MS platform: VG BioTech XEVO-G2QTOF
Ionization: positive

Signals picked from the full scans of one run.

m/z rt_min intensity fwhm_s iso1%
460.210 0.98 7.3e2 1 -
230.990 0.99 5.0e2 2 -
368.004 0.99 4.9e2 2 -
147.066 0.99 3.5e2 1 -
175.024 0.99 4.1e2 3 -
306.007 0.99 3.9e2 1 -
277.934 0.99 6.7e2 1 -
335.073 0.99 4.5e2 1 -
397.042 0.99 4.1e2 2 -
405.020 0.99 3.4e2 3 -
738.147 0.99 3.2e2 0 -
119.089 0.99 3.1e2 3 -
205.951 1.00 7.3e2 3 -
231.967 1.00 4.1e2 3 -
405.008 1.00 6.3e2 1 -
463.066 1.00 3.2e2 1 -
354.108 1.00 4.5e2 1 -
356.159 1.00 3.3e2 1 -
273.080 1.00 3.1e2 2 -
172.983 1.00 4.0e2 1 -
346.053 1.00 3.6e2 1 -
172.060 1.00 3.2e2 2 -
199.152 1.00 3.1e2 1 -
193.074 1.01 4.3e2 1 -
367.998 1.01 3.4e2 1 -
346.057 1.01 3.9e2 1 -
335.077 1.01 3.8e2 1 -
147.079 1.01 3.1e2 2 -
405.005 1.02 4.8e2 1 -
275.974 1.02 3.0e2 1 -
72.082 1.02 6.9e2 1 -
145.049 1.02 6.6e2 2 -
396.025 1.02 3.9e2 1 -
460.192 1.02 3.6e2 1 -
495.016 1.02 4.2e2 2 -
219.967 1.02 3.1e2 4 -
278.977 1.03 3.5e2 1 -
368.004 1.03 3.8e2 1 -
396.040 1.03 8.2e2 3 23
230.993 1.03 3.7e2 4 -
396.031 1.03 6.1e2 1 -
233.056 1.03 4.4e2 3 -
382.095 1.03 3.7e2 1 -
145.052 1.03 3.7e2 1 -
405.014 1.04 3.5e2 3 -
174.074 1.04 3.7e2 2 -
495.008 1.04 3.6e2 1 -
275.990 1.04 8.1e2 2 -
143.124 1.04 4.7e2 2 -
310.085 1.04 3.5e2 1 -
277.935 1.05 6.9e2 3 19
275.994 1.05 8.3e2 2 -
231.964 1.05 3.8e2 3 -
144.099 1.05 3.6e2 2 -
229.974 1.08 3.5e2 2 -
322.955 1.08 3.5e2 2 -
231.971 1.08 4.8e2 1 -
277.930 1.09 7.0e2 3 -
186.112 1.09 3.7e2 2 -
335.969 1.09 7.2e2 1 -
189.040 1.09 5.5e2 3 15
309.086 1.09 3.4e2 1 -
380.970 1.09 3.3e2 1 -
89.023 1.10 6.1e2 9 -
291.019 1.10 8.3e2 1 -
278.974 1.10 4.6e2 3 -
275.980 1.10 3.7e2 1 -
231.966 1.10 6.9e2 1 -
309.096 1.10 6.7e2 1 -
177.954 1.10 3.7e2 1 -
148.061 1.11 6.2e2 1 -
98.986 1.11 5.5e2 1 -
159.946 1.11 3.3e2 3 -
379.957 1.11 6.1e2 1 -
198.148 1.11 4.2e2 1 -
229.976 1.11 3.7e2 2 -
177.037 1.12 6.9e2 1 -
101.023 1.12 3.9e2 2 -
321.970 1.12 6.0e2 1 -
277.027 1.12 4.4e2 2 -
231.973 1.12 4.9e2 1 -
380.976 1.12 8.9e2 2 -
263.016 1.12 8.3e2 2 -
148.057 1.12 4.9e2 1 -
336.981 1.12 3.9e2 3 -
322.975 1.13 4.9e2 1 -
233.060 1.13 3.6e2 1 -
186.116 1.13 3.3e2 1 -
310.091 1.13 3.4e2 1 -
379.981 1.13 4.0e2 1 -
134.044 1.13 3.5e2 2 -
201.961 1.13 3.4e2 1 -
379.962 1.14 8.2e2 1 -
150.057 1.14 3.8e2 3 -
394.980 1.14 4.9e2 1 -
193.035 1.14 4.3e2 1 -
263.959 1.14 6.2e2 1 -
140.003 1.14 4.5e2 1 -
309.094 1.15 7.6e2 2 -
277.940 1.15 3.0e2 1 -
